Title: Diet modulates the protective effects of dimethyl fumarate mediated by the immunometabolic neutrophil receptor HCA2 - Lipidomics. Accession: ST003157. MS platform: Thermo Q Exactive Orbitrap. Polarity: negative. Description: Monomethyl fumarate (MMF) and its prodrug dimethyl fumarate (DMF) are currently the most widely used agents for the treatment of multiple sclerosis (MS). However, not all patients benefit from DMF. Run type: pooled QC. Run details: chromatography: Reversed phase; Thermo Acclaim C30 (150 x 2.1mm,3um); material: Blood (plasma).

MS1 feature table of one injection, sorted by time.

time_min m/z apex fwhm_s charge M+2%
11.39 2561.742 9.7e4 14 - -
11.46 1820.146 7.0e5 17 1 58
11.46 876.537 4.5e5 13 - -
11.46 1888.133 4.2e5 14 1 61
11.46 923.585 3.2e5 20 - -
11.46 1594.146 2.4e5 14 1 -
11.46 980.585 2.3e5 17 1 -
11.46 990.571 2.2e5 13 - -
11.46 2674.711 2.1e5 17 - -
11.46 582.547 1.6e5 13 - -
11.46 1743.135 1.5e5 14 - -
11.46 915.571 1.3e5 14 - -
11.46 942.608 1.2e5 14 - -
11.46 902.590 1.1e5 17 - -
11.46 1028.537 1.1e5 14 - -
11.46 1845.155 1.0e5 27 - -
11.51 1102.543 8.3e5 17 1 -
11.51 1170.532 4.7e5 13 - -
11.51 872.564 2.2e5 17 - -
11.51 1956.122 2.2e5 14 - -
11.51 815.633 1.9e5 13 - -
11.51 956.538 1.8e5 14 - -
11.51 1727.152 1.0e5 14 - -
11.51 779.562 6.4e4 14 - -
11.57 762.567 8.8e5 20 1 -
11.57 792.579 6.7e5 16 1 -
11.57 879.661 5.6e5 16 - -
11.57 789.615 4.7e5 16 1 -
11.57 908.596 2.7e5 12 1 -
11.57 1618.944 2.5e5 12 1 -
11.57 1626.206 1.6e5 33 1 -
11.57 732.557 1.4e5 12 - -
11.57 936.594 1.3e5 12 - -
11.62 1734.189 7.1e5 13 1 -
11.62 878.516 6.9e5 13 - -
11.62 1528.132 6.9e5 13 1 -
11.62 814.598 5.3e5 20 1 -
11.62 1802.177 4.6e5 13 1 -
11.62 780.592 3.0e5 16 - -
11.62 1152.559 2.6e5 29 1 -
11.62 1870.166 2.4e5 17 1 -
11.62 934.617 1.8e5 13 - -
11.62 1220.546 1.1e5 35 - -
11.66 894.623 8.9e5 17 1 18
11.66 1784.204 7.6e5 14 1 82
11.66 1084.571 6.3e5 23 1 -
11.66 1646.132 5.5e5 13 1 -
11.66 870.579 4.2e5 17 1 -
11.66 1655.211 4.1e5 13 - -
11.66 1623.138 3.5e5 17 - -
11.66 1852.192 3.3e5 14 - -
11.66 1854.196 2.6e5 14 - -
11.66 962.610 2.6e5 17 - -
11.66 897.598 2.3e5 19 - -
11.66 728.562 1.8e5 13 - -
11.66 818.531 1.8e5 27 - -
11.66 2545.789 1.7e5 17 - -
11.66 1722.193 1.6e5 13 1 -
11.66 1652.222 1.6e5 17 1 -
11.66 2589.764 1.2e5 23 - -
11.66 2613.768 1.1e5 14 1 -
11.66 1922.180 9.6e4 14 - -
11.66 2658.756 9.4e4 20 - -
11.66 1010.566 9.3e4 14 - -
11.73 758.572 9.4e5 19 1 -
11.73 1828.189 7.3e5 20 1 69
11.73 1630.203 6.0e5 17 1 49
11.73 2503.812 5.8e5 14 1 101
11.73 871.625 5.5e5 29 1 -
11.73 913.581 4.9e5 14 - -
11.73 2528.818 4.8e5 14 1 55
11.73 2571.799 4.5e5 14 1 107
11.73 2479.807 4.0e5 17 1 90
11.73 2547.796 3.1e5 17 1 82
11.73 980.675 3.1e5 14 - -
11.73 724.530 3.1e5 17 - -
11.73 2597.803 3.0e5 14 - -
11.73 1698.192 2.3e5 20 1 93
11.73 788.546 2.2e5 14 - -
11.73 2664.790 2.1e5 14 1 -
11.73 1676.222 2.1e5 17 1 97
11.73 2453.792 1.5e5 17 1 -
11.73 1562.150 1.5e5 14 - -
11.73 2707.760 1.4e5 17 1 106
11.73 2521.777 1.2e5 17 1 102
11.73 2591.773 1.2e5 18 - -
11.73 1683.196 1.1e5 23 - -
11.73 1819.184 9.0e4 24 - -
11.73 1026.535 8.6e4 30 - -
11.79 1586.151 7.9e5 18 1 58
11.79 1472.883 6.1e5 14 1 -
11.79 846.580 4.5e5 24 - -
11.79 800.563 4.2e5 14 1 -
11.79 900.634 4.1e5 23 - -
11.79 886.581 4.0e5 27 - -
11.79 1896.177 3.3e5 20 1 79
11.79 938.610 3.0e5 35 1 -
11.79 2639.784 2.5e5 17 1 105
11.79 1002.539 1.4e5 23 - -
11.79 986.568 1.3e5 17 - -
11.79 1751.190 1.3e5 29 - -
11.79 2683.761 1.3e5 20 1 78
11.79 1658.213 1.2e5 20 - -
11.79 1659.191 1.2e5 17 - -
11.79 2535.772 1.0e5 14 - -
11.79 2751.744 9.1e4 17 - -
11.79 968.622 6.6e4 20 - -
11.85 841.646 7.5e5 14 1 -
11.85 1804.188 6.8e5 26 1 60
11.85 1872.176 4.2e5 27 1 59
11.85 910.519 3.6e5 13 1 -
11.85 873.601 2.6e5 24 1 -
11.85 1778.173 2.5e5 43 1 56
11.85 914.567 2.5e5 22 1 -
11.85 835.606 1.8e5 16 - -
11.85 1964.163 1.8e5 23 1 80
11.85 1600.188 1.4e5 20 - -
11.85 1767.179 1.3e5 44 - -
11.85 1914.147 1.1e5 42 1 -
11.85 849.583 8.8e4 20 - -
11.85 1470.872 8.7e4 16 - -
11.89 704.562 7.9e5 19 1 -
11.89 361.164 4.8e5 128 1 -
11.89 1576.190 2.5e5 16 1 57
11.89 1940.164 2.1e5 29 1 77
11.89 906.585 2.0e5 12 - -
11.89 878.554 1.9e5 12 - -
11.89 1846.165 1.6e5 39 1 99
11.89 954.568 1.6e5 33 - -
11.89 2008.153 1.4e5 32 - -
11.89 405.190 1.2e5 89 - -
11.89 1646.194 1.1e5 16 - -
11.89 1009.577 9.7e4 25 - -
11.89 1726.185 9.1e4 29 1 -
11.89 850.560 7.8e4 29 - -
11.89 984.560 7.7e4 23 - -
11.96 826.562 5.3e5 22 - -
11.96 1602.205 3.7e5 19 1 -
11.96 832.570 1.6e5 13 - -
11.96 1713.185 1.4e5 32 - -
11.96 941.587 1.3e5 30 - -
11.96 900.553 1.2e5 16 - -
11.96 1118.527 9.8e4 20 - -
11.96 968.542 9.1e4 16 - -
11.96 2076.138 8.5e4 16 1 84
11.96 1792.200 6.5e4 13 - -
12.01 850.644 3.1e5 13 1 -
12.01 1680.223 2.2e5 19 1 -
12.01 815.632 1.8e5 15 - -
12.01 1748.209 1.7e5 12 1 -
12.01 1074.588 1.5e5 27 1 -
12.01 982.556 1.5e5 25 - -
12.01 1808.179 1.4e5 26 - -
12.01 1077.562 1.1e5 23 - -
12.01 2010.152 1.0e5 19 1 -
12.01 837.585 9.7e4 12 - -
12.01 1884.182 8.9e4 12 - -
12.01 1889.164 8.2e4 16 - -
12.01 1886.183 7.6e4 12 - -
12.01 1983.143 7.1e4 16 - -
12.01 1931.142 6.9e4 19 - -
12.01 1036.613 6.8e4 19 - -
12.01 781.571 5.7e4 15 - -
12.05 1466.875 8.7e5 16 1 41
12.05 936.597 7.2e5 18 1 -
12.05 1128.559 6.8e5 27 1 -
12.05 752.562 6.6e5 15 1 -
12.05 808.587 4.1e5 15 1 -
12.05 1196.547 3.9e5 30 1 -
12.05 1004.585 3.5e5 16 1 -
12.05 859.588 2.6e5 19 - -
12.05 1264.532 2.3e5 26 1 -
12.05 1072.573 2.2e5 16 1 -
12.05 674.515 1.6e5 13 1 -
12.05 1050.541 1.3e5 21 1 48
12.05 1816.195 1.3e5 12 1 98
12.05 1534.864 1.0e5 15 - -
12.05 1142.577 9.8e4 23 - -
12.05 1186.517 7.0e4 15 1 -
12.05 1145.552 6.9e4 19 - -
12.05 1278.550 5.8e4 16 - -
12.05 1058.558 5.5e4 16 - -
12.05 1916.141 5.4e4 16 - -
12.11 926.571 3.4e5 19 1 22
12.11 1062.546 1.7e5 19 1 -
12.11 786.613 1.5e5 13 1 -
12.11 740.607 1.4e5 13 - -
12.11 1140.563 1.4e5 19 1 -
12.11 1332.522 1.3e5 23 - -
12.11 1130.530 1.2e5 14 1 -
12.11 1400.508 9.2e4 19 1 -
12.11 1208.551 8.5e4 16 1 84
12.11 871.658 6.8e4 11 - -
12.11 879.597 6.3e4 23 - -
12.11 1213.539 5.1e4 14 - -
12.15 860.545 4.0e5 14 1 17
12.15 994.557 2.4e5 19 1 -
12.15 928.533 2.2e5 10 1 -
12.15 772.633 1.7e5 10 1 -
12.15 818.630 1.4e5 14 - -
12.15 1035.560 1.4e5 27 - -
12.15 905.679 1.0e5 14 - -
12.15 1170.530 9.6e4 16 1 -
12.15 990.570 9.1e4 26 1 -
12.15 901.584 8.6e4 14 - -
12.15 1238.516 6.3e4 19 - -
12.20 957.572 4.8e5 14 1 16
12.20 836.545 2.9e5 14 - -
12.20 1025.560 2.2e5 10 1 -
12.20 1093.549 1.8e5 10 1 -
12.20 996.520 1.5e5 10 1 -
12.20 730.542 1.2e5 10 - -
12.20 952.588 8.1e4 10 - -
12.20 1229.522 7.5e4 10 - -
12.20 609.343 4.9e4 10 - -
12.23 912.538 8.2e5 11 1 -
12.23 980.526 6.0e5 11 1 -
12.23 1048.513 4.1e5 11 - -
12.23 768.520 2.7e5 14 1 -
12.23 1102.542 1.5e5 23 1 -
12.23 756.592 1.2e5 14 1 -
12.23 1065.506 7.7e4 10 - -
12.23 885.604 7.6e4 14 - -
12.23 520.911 6.5e4 10 - -
12.23 588.899 5.5e4 10 - -
12.28 866.630 7.0e5 21 1 -
12.28 738.511 4.6e5 15 1 -
12.28 956.678 3.5e5 12 1 -
12.28 934.618 1.0e5 11 - -
12.33 786.567 8.2e5 18 1 -
12.33 834.569 7.0e5 21 1 -
12.33 980.584 6.5e5 20 1 -
12.33 726.546 5.6e5 18 1 -
12.33 814.599 4.8e5 18 1 -
12.33 1048.573 3.9e5 20 1 -
12.33 976.589 2.7e5 20 1 -
12.33 1086.589 2.2e5 23 1 -
12.33 1116.558 2.0e5 22 1 -
12.33 1022.498 1.7e5 17 - -
12.33 1044.576 1.7e5 20 - -
12.33 902.559 9.8e4 12 - -
12.33 1154.575 8.5e4 43 - -
12.40 886.521 6.5e5 17 1 -
12.40 1616.864 6.3e5 20 1 43
12.40 780.593 6.3e5 17 1 -
12.40 908.602 6.1e5 20 1 18
12.40 1549.380 5.5e5 14 - -
12.40 343.995 5.3e5 55 - -
12.40 1514.882 5.0e5 10 2 -
12.40 293.176 4.7e5 33 1 -
12.40 764.526 4.6e5 14 1 -
12.40 2280.492 4.4e5 14 1 84
12.40 1018.601 3.9e5 23 1 -
12.40 982.692 3.7e5 14 1 -
12.40 954.509 3.4e5 17 1 -
12.40 1480.735 3.3e5 14 1 -
12.40 1522.900 3.0e5 14 1 -
12.40 1562.896 2.3e5 14 1 -
12.40 2349.477 2.3e5 14 1 -
12.40 1583.873 2.2e5 14 - -
12.40 2318.504 2.1e5 14 1 -
12.40 1588.167 1.9e5 14 1 -
12.40 835.525 1.6e5 14 - -
12.40 325.184 1.5e5 31 - -
12.40 1684.852 1.3e5 20 1 62
12.40 896.641 1.1e5 20 - -
12.40 870.550 1.0e5 28 - -
12.40 311.169 9.7e4 26 - -
12.40 339.200 7.9e4 36 - -
12.44 822.604 7.9e5 17 1 -
12.44 1169.252 7.5e5 14 2 -
12.44 1562.151 6.2e5 14 1 49
12.44 1656.222 5.2e5 14 1 66
12.44 780.556 4.4e5 23 - -
12.44 1887.195 4.3e5 14 1 40
12.44 1921.686 4.1e5 14 - -
12.44 2360.473 3.8e5 17 1 -
12.44 1694.233 3.8e5 14 1 64
12.44 1575.557 3.5e5 10 - -
12.44 1583.374 3.1e5 14 - -
12.44 1630.137 2.7e5 14 1 53
12.44 1724.207 2.7e5 17 1 -
12.44 2429.461 2.6e5 17 1 -
12.44 1955.183 2.5e5 14 1 -
12.44 873.599 2.4e5 26 1 -
12.44 1762.222 2.0e5 14 1 96
12.44 2277.496 1.9e5 14 1 -
12.44 1652.230 1.8e5 14 1 71
12.44 370.224 1.8e5 14 - -
12.44 1792.196 1.6e5 14 1 -
12.44 1698.130 1.4e5 20 1 81
12.44 1720.210 1.1e5 17 1 -
12.44 1915.186 1.1e5 17 1 -
12.44 877.582 1.0e5 16 - -
12.44 315.042 9.5e4 37 - -
12.44 378.154 9.5e4 37 - -
12.44 1860.172 7.8e4 13 1 -
12.44 1788.199 7.6e4 17 - -
12.50 1736.203 6.7e5 13 1 73
12.50 915.601 6.3e5 20 1 -
12.50 1464.896 6.1e5 13 1 -
12.50 1804.189 4.2e5 13 1 77
12.50 846.579 3.2e5 23 1 80
12.50 938.612 3.0e5 20 - -
12.50 1872.173 2.5e5 16 1 77
12.50 900.636 2.3e5 16 1 -
12.50 914.565 1.9e5 13 - -
12.50 1940.165 1.6e5 20 - -
12.50 1830.205 1.4e5 14 1 -
12.50 941.587 1.4e5 20 - -
12.50 856.720 1.3e5 13 - -
12.56 1061.576 6.9e5 16 1 -
12.56 1128.560 5.4e5 16 1 26
12.56 810.604 4.0e5 26 1 -
12.56 702.546 3.6e5 29 1 -
12.56 1196.547 3.6e5 13 - -
12.56 1641.248 2.3e5 16 - -
12.56 1942.168 1.3e5 20 1 -
12.56 1709.239 1.3e5 20 - -
12.62 965.620 4.8e5 13 1 -
12.62 892.645 4.5e5 19 1 -
12.62 2267.472 3.2e5 19 1 66
12.62 1033.609 2.2e5 13 - -
12.66 942.569 6.1e5 12 1 -
12.66 564.537 5.7e5 9 - -
12.66 1591.851 5.5e5 12 - -
12.66 906.624 5.2e5 16 1 -
12.66 1277.810 5.1e5 12 1 -
12.66 1010.554 4.1e5 12 - -
12.66 714.510 3.5e5 12 - -
12.66 939.611 1.9e5 33 - -
12.66 1619.198 1.8e5 32 - -
12.66 1497.889 1.5e5 12 - -
12.66 2336.471 1.3e5 19 - -
12.66 2334.467 1.2e5 17 - -
12.66 1862.185 9.3e4 23 - -
12.72 871.622 5.8e5 46 1 -
12.72 756.593 3.5e5 16 1 -
12.72 1731.175 3.2e5 10 - -
12.72 1849.180 2.9e5 9 - -
12.72 2310.461 2.6e5 13 1 -
12.72 864.611 2.5e5 20 1 -
12.72 1713.202 2.2e5 19 1 -
12.72 1917.161 1.8e5 9 - -
12.72 1780.193 1.4e5 26 - -
12.76 2242.473 9.1e5 13 1 90
12.76 1662.184 7.2e5 13 1 -
12.76 1591.239 5.3e5 17 1 34
12.76 1143.744 5.3e5 13 2 -
12.76 1571.536 3.4e5 10 2 -
12.76 2450.791 3.2e5 14 - -
12.76 1617.254 3.2e5 17 - -
12.76 794.532 3.2e5 17 - -
12.76 1439.883 3.0e5 13 - -
12.76 1659.230 1.9e5 23 1 -
12.76 1727.211 1.1e5 30 1 -
12.76 1551.555 1.1e5 17 - -
12.83 794.571 6.8e5 17 1 -
12.83 1514.149 6.4e5 11 1 -
12.83 1537.546 4.2e5 13 2 -
12.83 1604.217 3.5e5 14 - -
12.83 2383.800 2.9e5 14 - -
12.83 1608.153 2.9e5 14 1 -
12.83 756.556 2.4e5 17 1 -
12.83 746.514 2.1e5 14 1 -
12.83 653.585 1.9e5 17 - -
12.83 840.574 1.8e5 27 - -
12.83 1632.219 1.4e5 17 1 -
12.83 812.582 1.1e5 27 - -
12.89 1540.167 9.0e5 14 1 48
12.89 894.620 5.3e5 23 1 -
12.89 849.594 4.7e5 30 1 -
12.89 773.533 4.5e5 17 1 -
12.89 1610.182 4.5e5 17 1 69
12.89 1634.235 3.4e5 23 1 -
12.89 820.549 3.4e5 19 1 -
12.89 2435.839 2.7e5 14 - -
12.89 834.697 2.5e5 17 - -
12.89 962.568 2.4e5 23 1 -
12.89 1678.168 2.3e5 27 1 70
12.89 2398.782 1.9e5 14 1 -
12.89 1131.602 1.7e5 23 - -
12.89 1637.205 1.5e5 23 1 -
12.89 834.681 1.5e5 17 - -
12.89 2466.775 1.3e5 20 - -
12.95 832.674 9.2e5 23 - -
12.95 2430.863 8.4e5 13 1 -
12.95 2543.785 7.1e5 20 1 -
12.95 914.612 6.6e5 26 1 -
12.95 778.577 5.7e5 27 1 -
12.95 2498.849 5.4e5 16 1 -
12.95 869.675 4.0e5 16 1 -
12.95 1667.328 3.4e5 13 1 -
12.95 1702.220 2.2e5 23 1 -
12.95 2454.921 2.1e5 13 - -
12.95 1705.196 1.7e5 23 1 -
12.95 2560.799 1.5e5 13 - -
12.95 944.621 1.2e5 36 - -
12.95 946.588 1.0e5 19 - -
12.95 2558.794 9.9e4 16 - -
